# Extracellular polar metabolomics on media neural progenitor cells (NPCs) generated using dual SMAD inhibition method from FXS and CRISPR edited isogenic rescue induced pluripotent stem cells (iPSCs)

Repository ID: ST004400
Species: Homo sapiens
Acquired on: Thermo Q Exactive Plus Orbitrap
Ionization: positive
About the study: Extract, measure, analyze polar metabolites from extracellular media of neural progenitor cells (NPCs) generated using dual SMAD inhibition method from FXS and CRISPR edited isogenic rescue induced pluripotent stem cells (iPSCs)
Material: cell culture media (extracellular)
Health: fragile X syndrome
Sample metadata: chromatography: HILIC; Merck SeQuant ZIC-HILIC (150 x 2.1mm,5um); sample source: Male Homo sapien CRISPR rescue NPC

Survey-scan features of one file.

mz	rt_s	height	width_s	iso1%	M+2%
129.139	369	2.2e5	39	-	-
316.189	369	2.0e5	14	-	-
165.113	369	1.7e5	90	-	-
179.081	369	1.4e5	11	-	-
300.201	369	1.2e5	43	-	-
128.143	369	1.0e5	24	-	-
249.144	369	9.0e4	19	-	-
270.217	369	8.9e4	19	-	-
274.038	369	8.8e4	17	-	-
158.165	369	8.5e4	40	-	-
114.078	369	8.0e4	14	-	-
207.017	369	7.9e4	13	-	-
146.137	369	7.1e4	10	-	-
186.124	370	4.4e5	106	-	-
144.138	370	1.0e5	40	-	-
310.114	370	7.3e4	20	-	-
148.087	370	6.9e4	9	-	-
195.122	371	2.7e5	99	-	-
150.077	371	2.4e5	44	-	-
118.082	371	1.8e5	20	-	-
283.175	371	1.5e5	83	-	-
183.092	371	1.4e5	29	-	-
115.095	371	1.1e5	136	-	-
118.123	371	1.1e5	31	-	-
199.086	371	8.7e4	36	-	-
208.133	371	8.0e4	27	-	-
141.066	373	2.2e5	112	-	-
203.139	373	7.8e4	16	-	-
239.248	373	7.1e4	17	-	-
207.124	373	5.8e4	11	-	-
128.954	374	1.5e5	20	-	-
166.107	374	1.3e5	11	-	-
166.064	374	5.7e4	14	-	-
146.980	376	4.5e5	54	-	-
232.040	376	1.8e5	61	-	-
232.154	376	1.6e5	17	-	-
159.076	376	1.4e5	47	-	-
184.108	377	1.1e5	94	-	-
220.040	377	7.6e4	20	-	-
142.123	377	7.3e4	17	-	-
196.144	377	7.2e4	34	-	-
261.144	377	7.0e4	23	-	-
155.154	379	1.3e5	84	-	-
160.181	379	6.9e4	21	-	-
198.001	379	5.6e4	11	-	-
225.123	379	5.5e4	11	-	-
174.038	380	1.7e5	14	-	-
178.107	380	1.2e5	16	-	-
212.084	380	9.0e4	26	-	-
277.104	380	8.7e4	37	-	-
220.133	380	7.6e4	31	-	-
202.155	380	6.7e4	13	-	-
113.071	381	4.2e5	100	-	-
198.123	381	3.8e5	17	-	-
190.144	381	3.3e5	17	-	-
155.118	381	2.9e5	101	-	-
122.071	381	2.0e5	73	-	-
209.092	381	1.3e5	41	-	-
333.168	381	1.1e5	17	-	-
127.106	381	1.0e5	33	-	-
497.235	381	7.0e4	27	-	-
520.332	381	6.3e4	13	-	-
114.128	381	6.1e4	14	-	-
332.331	381	5.5e4	9	-	-
127.050	383	4.1e5	14	-	-
432.092	383	3.7e5	13	-	-
85.076	383	3.1e5	49	-	-
133.097	383	2.1e5	124	-	-
116.107	383	1.6e5	56	-	-
213.159	383	9.5e4	14	-	-
313.175	383	9.5e4	9	-	-
132.065	383	9.5e4	51	-	-
116.118	383	6.7e4	14	-	-
117.139	383	6.5e4	29	-	-
200.139	383	6.4e4	19	-	-
198.079	384	3.6e5	57	-	-
214.099	384	1.8e5	40	-	-
175.119	384	1.4e5	47	-	-
320.143	384	1.3e5	14	-	-
355.111	384	1.0e5	10	-	-
182.085	384	8.4e4	24	-	-
182.190	384	8.4e4	19	-	-
215.103	384	8.0e4	34	-	-
170.096	384	7.5e4	29	-	-
172.116	386	3.4e5	76	-	-
158.129	386	3.3e5	67	-	-
89.108	386	2.9e5	37	-	-
238.086	386	1.7e5	16	-	-
170.092	386	1.6e5	24	-	-
351.143	386	1.2e5	7	-	-
196.097	386	1.2e5	21	-	-
356.001	386	1.1e5	11	-	-
356.217	386	8.6e4	9	-	-
200.058	386	6.6e4	14	-	-
162.050	387	3.7e5	14	-	-
222.108	387	2.8e5	16	-	-
298.161	387	2.7e5	13	-	-
314.138	387	1.9e5	10	-	-
374.213	387	1.9e5	9	-	-
339.373	387	1.8e5	73	-	-
